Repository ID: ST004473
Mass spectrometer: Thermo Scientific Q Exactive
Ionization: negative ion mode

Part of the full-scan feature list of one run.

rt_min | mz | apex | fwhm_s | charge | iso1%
1.93 | 120.987 | 4.7e4 | 35 | - | -
1.94 | 473.283 | 1.7e5 | 8 | 1 | 30
1.94 | 200.986 | 9.1e4 | 10 | - | -
1.95 | 218.979 | 1.3e5 | 9 | - | -
1.95 | 98.956 | 5.0e4 | 10 | - | -
1.96 | 187.007 | 1.7e5 | 8 | 1 | 9
1.96 | 212.002 | 7.9e4 | 11 | - | -
1.96 | 215.997 | 7.0e4 | 10 | - | -
2.00 | 297.153 | 4.5e5 | 11 | 1 | 17
2.00 | 158.987 | 4.5e4 | 10 | - | -
2.01 | 145.051 | 4.0e4 | 19 | - | -
2.03 | 283.111 | 1.5e5 | 8 | 1 | 14
2.03 | 230.997 | 7.7e4 | 9 | - | -
2.03 | 229.959 | 6.1e4 | 10 | - | -
2.04 | 230.013 | 1.4e5 | 10 | 1 | 10
2.05 | 188.002 | 6.0e4 | 8 | - | -
2.07 | 216.034 | 1.5e5 | 8 | - | -
2.08 | 243.992 | 1.3e5 | 16 | 1 | 10
2.08 | 164.035 | 7.4e4 | 15 | - | -
2.09 | 239.013 | 1.4e5 | 8 | 1 | 10
2.09 | 217.018 | 8.2e4 | 9 | - | -
2.10 | 94.951 | 4.7e4 | 10 | - | -
2.12 | 259.969 | 5.8e4 | 10 | - | -
2.14 | 203.002 | 9.9e4 | 12 | - | -
2.15 | 235.954 | 2.4e5 | 90 | - | -
2.15 | 126.953 | 2.0e5 | 6 | - | -
2.15 | 91.030 | 5.0e4 | 36 | - | -
2.16 | 497.167 | 1.0e5 | 5 | 1 | 19
2.16 | 255.088 | 5.7e4 | 5 | - | -
2.16 | 239.129 | 4.9e4 | 9 | - | -
2.18 | 241.072 | 9.7e4 | 5 | 2 | 18
2.18 | 249.078 | 4.6e4 | 5 | - | -
2.18 | 207.012 | 3.9e4 | 8 | - | -
2.20 | 82.954 | 1.3e5 | 9 | - | -
2.22 | 84.951 | 6.2e4 | 8 | - | -
2.22 | 181.018 | 4.0e4 | 6 | - | -
2.23 | 769.503 | 1.2e5 | 6 | 1 | 51
2.24 | 367.358 | 1.6e5 | 7 | 1 | 26
2.24 | 365.342 | 8.0e4 | 6 | 1 | 26
2.25 | 353.343 | 5.0e4 | 8 | - | -
2.25 | 208.976 | 3.9e4 | 7 | - | -
2.26 | 339.327 | 9.9e4 | 7 | 1 | 25
2.27 | 295.609 | 4.9e4 | 5 | - | -
2.28 | 329.249 | 1.5e5 | 6 | 1 | 27
2.28 | 337.311 | 5.3e4 | 6 | - | -
2.29 | 331.264 | 5.4e4 | 5 | - | -
2.29 | 204.008 | 4.6e4 | 6 | - | -
2.30 | 96.960 | 1.7e5 | 19 | - | -
2.30 | 150.056 | 1.5e5 | 9 | - | -
2.30 | 297.280 | 1.4e5 | 5 | - | -
2.30 | 168.067 | 1.4e5 | 7 | - | -
2.30 | 379.252 | 1.3e5 | 5 | - | -
2.30 | 269.140 | 1.3e5 | 6 | 1 | 19
2.30 | 309.280 | 1.2e5 | 6 | 1 | 25
2.30 | 307.264 | 1.1e5 | 6 | - | -
2.30 | 145.050 | 3.9e4 | 8 | - | -
2.31 | 343.285 | 3.0e5 | 6 | 1 | 23
2.31 | 305.248 | 1.4e5 | 6 | 1 | 27
2.31 | 567.536 | 1.1e5 | 4 | 1 | 39
2.31 | 122.024 | 4.9e4 | 4 | - | -
2.31 | 333.001 | 4.9e4 | 5 | - | -
2.31 | 329.270 | 4.5e4 | 5 | - | -
2.32 | 339.927 | 1.6e5 | 13 | 1 | 18
2.32 | 200.986 | 7.8e4 | 15 | - | -
2.32 | 124.984 | 7.4e4 | 13 | - | -
2.32 | 451.151 | 6.0e4 | 6 | - | -
2.32 | 249.023 | 4.3e4 | 5 | - | -
2.32 | 421.876 | 3.9e4 | 12 | - | -
2.33 | 539.504 | 1.6e5 | 3 | 1 | 36
2.33 | 287.612 | 1.5e5 | 5 | 2 | 28
2.33 | 95.952 | 6.2e4 | 8 | - | -
2.33 | 221.987 | 4.7e4 | 6 | - | -
2.33 | 975.619 | 4.3e4 | 7 | - | -
2.33 | 231.943 | 4.3e4 | 12 | - | -
2.33 | 338.931 | 4.3e4 | 12 | - | -
2.33 | 343.899 | 4.2e4 | 22 | - | -
2.34 | 315.254 | 4.1e5 | 5 | 1 | 15
2.34 | 915.598 | 1.0e5 | 8 | 1 | 63
2.34 | 351.221 | 9.9e4 | 5 | - | -
2.34 | 177.997 | 9.7e4 | 6 | - | -
2.34 | 357.938 | 7.9e4 | 12 | - | -
2.34 | 267.233 | 7.5e4 | 8 | - | -
2.34 | 277.217 | 7.2e4 | 5 | - | -
2.34 | 771.573 | 6.6e4 | 6 | - | -
2.34 | 101.981 | 6.1e4 | 17 | - | -
2.34 | 94.951 | 5.6e4 | 15 | - | -
2.34 | 417.905 | 4.8e4 | 11 | - | -
2.35 | 182.046 | 2.9e5 | 6 | 1 | 9
2.35 | 773.589 | 1.3e5 | 8 | 1 | 66
2.35 | 107.050 | 1.2e5 | 6 | - | -
2.35 | 138.056 | 9.3e4 | 9 | - | -
2.35 | 243.899 | 7.3e4 | 14 | - | -
2.35 | 301.238 | 4.4e4 | 5 | - | -
2.36 | 447.134 | 2.6e5 | 5 | 1 | 21
2.36 | 134.895 | 1.7e5 | 31 | - | -
2.36 | 288.619 | 1.0e5 | 6 | - | -
2.36 | 511.473 | 9.0e4 | 4 | 1 | 38
2.36 | 805.578 | 5.7e4 | 8 | - | -
2.36 | 769.557 | 4.4e4 | 6 | 1 | 63
2.36 | 278.001 | 4.3e4 | 28 | - | -
2.37 | 271.228 | 5.8e4 | 6 | - | -
2.37 | 248.093 | 5.1e4 | 6 | - | -
2.37 | 239.202 | 4.2e4 | 12 | - | -
2.37 | 865.600 | 4.1e4 | 7 | 1 | 56
2.37 | 249.150 | 4.1e4 | 6 | - | -
2.37 | 772.576 | 3.9e4 | 7 | - | -
2.38 | 225.186 | 4.5e4 | 10 | - | -
2.38 | 171.012 | 4.4e4 | 8 | - | -
2.39 | 301.217 | 2.5e5 | 9 | 1 | 22
2.39 | 529.462 | 1.8e5 | 9 | 1 | 42
2.39 | 275.046 | 1.6e5 | 12 | - | -
2.39 | 251.013 | 1.4e5 | 7 | - | -
2.39 | 697.292 | 1.3e5 | 7 | - | -
2.39 | 629.527 | 9.2e4 | 9 | - | -
2.39 | 277.181 | 7.5e4 | 5 | - | -
2.39 | 698.286 | 7.1e4 | 11 | 1 | 52
2.39 | 679.318 | 6.9e4 | 6 | 1 | 43
2.39 | 313.239 | 6.8e4 | 5 | - | -
2.39 | 651.521 | 6.0e4 | 8 | - | -
2.39 | 703.552 | 5.0e4 | 8 | 1 | 51
2.39 | 621.474 | 4.4e4 | 7 | 1 | 48
2.39 | 675.521 | 4.1e4 | 9 | - | -
2.40 | 655.552 | 2.9e5 | 8 | 1 | 43
2.40 | 154.015 | 2.6e5 | 9 | - | -
2.40 | 599.489 | 1.6e5 | 8 | 1 | 41
2.40 | 214.108 | 1.5e5 | 5 | - | -
2.40 | 220.147 | 1.0e5 | 11 | - | -
2.40 | 143.991 | 8.3e4 | 52 | - | -
2.40 | 171.056 | 4.7e4 | 5 | - | -
2.40 | 587.417 | 4.4e4 | 7 | - | -
2.40 | 806.581 | 4.1e4 | 7 | - | -
2.41 | 297.244 | 4.2e5 | 6 | 1 | 20
2.41 | 179.038 | 3.1e5 | 4 | 1 | 7
2.41 | 149.024 | 2.1e5 | 10 | - | -
2.41 | 151.061 | 5.5e4 | 11 | - | -
2.42 | 293.176 | 3.0e5 | 5 | 1 | 19
2.42 | 585.329 | 2.3e5 | 11 | 1 | 32
2.42 | 701.558 | 9.4e4 | 8 | 1 | 45
2.42 | 615.448 | 7.1e4 | 7 | 1 | 37
2.42 | 473.400 | 5.6e4 | 6 | - | -
2.42 | 729.589 | 4.5e4 | 8 | - | -
2.43 | 296.617 | 1.1e5 | 6 | - | -
2.43 | 683.583 | 4.0e4 | 12 | - | -
2.44 | 655.422 | 3.0e5 | 11 | 1 | 38
2.44 | 253.124 | 9.6e4 | 5 | - | -
2.44 | 715.443 | 4.2e4 | 8 | - | -
2.45 | 233.155 | 3.8e5 | 10 | 1 | 16
2.45 | 130.059 | 1.8e5 | 8 | - | -
2.45 | 305.024 | 8.8e4 | 9 | - | -
2.45 | 136.892 | 5.4e4 | 30 | - | -
2.46 | 221.082 | 1.4e5 | 6 | - | -
2.47 | 269.212 | 3.7e5 | 6 | 1 | 14
2.48 | 265.181 | 1.4e5 | 5 | - | -
2.48 | 190.949 | 1.3e5 | 5 | - | -
2.48 | 706.636 | 7.2e4 | 6 | 1 | 35
2.49 | 113.024 | 3.0e5 | 6 | - | -
2.49 | 188.951 | 2.0e5 | 5 | - | -
2.49 | 164.035 | 1.4e5 | 5 | - | -
2.49 | 110.025 | 5.4e4 | 12 | - | -
2.49 | 295.228 | 4.7e4 | 12 | - | -
2.50 | 343.171 | 1.1e5 | 5 | - | -
2.50 | 132.045 | 9.0e4 | 20 | - | -
2.50 | 444.250 | 7.6e4 | 7 | - | -
2.50 | 291.197 | 6.4e4 | 3 | - | -
2.50 | 255.197 | 5.0e4 | 4 | - | -
2.50 | 182.118 | 4.8e4 | 4 | - | -
2.50 | 116.921 | 4.3e4 | 5 | - | -
2.50 | 596.526 | 4.3e4 | 4 | - | -
2.50 | 181.992 | 4.1e4 | 9 | - | -
2.50 | 232.925 | 4.0e4 | 5 | - | -
2.51 | 147.012 | 1.7e5 | 5 | - | -
2.51 | 314.078 | 1.6e5 | 3 | - | -
2.51 | 149.009 | 1.5e5 | 8 | - | -
2.51 | 119.947 | 1.1e5 | 31 | - | -
2.51 | 242.176 | 1.0e5 | 4 | - | -
2.51 | 120.045 | 8.8e4 | 5 | - | -
2.51 | 213.015 | 8.2e4 | 4 | - | -
2.51 | 266.151 | 7.6e4 | 2 | - | -
2.51 | 94.951 | 5.5e4 | 7 | - | -
2.51 | 151.948 | 5.2e4 | 4 | - | -
2.51 | 447.065 | 4.7e4 | 4 | - | -
2.51 | 402.020 | 4.6e4 | 5 | - | -
2.51 | 210.932 | 4.3e4 | 5 | - | -
2.52 | 443.247 | 4.3e5 | 8 | 1 | 24
2.52 | 420.250 | 3.5e5 | 3 | - | -
2.52 | 110.958 | 3.4e5 | 9 | - | -
2.52 | 179.035 | 2.8e5 | 15 | - | -
2.52 | 498.274 | 2.5e5 | 4 | - | -
2.52 | 299.259 | 2.3e5 | 5 | 1 | 22
2.52 | 254.882 | 1.8e5 | 3 | - | -
2.52 | 373.045 | 1.6e5 | 4 | - | -
2.52 | 365.118 | 1.6e5 | 3 | - | -
2.52 | 487.363 | 1.5e5 | 4 | - | -
2.52 | 395.244 | 1.3e5 | 3 | - | -
2.52 | 127.004 | 1.3e5 | 8 | - | -
2.52 | 91.022 | 1.2e5 | 5 | - | -
2.52 | 517.202 | 1.1e5 | 3 | - | -
2.52 | 137.986 | 1.1e5 | 3 | - | -
2.52 | 221.155 | 1.1e5 | 5 | - | -
2.52 | 641.573 | 1.1e5 | 2 | - | -
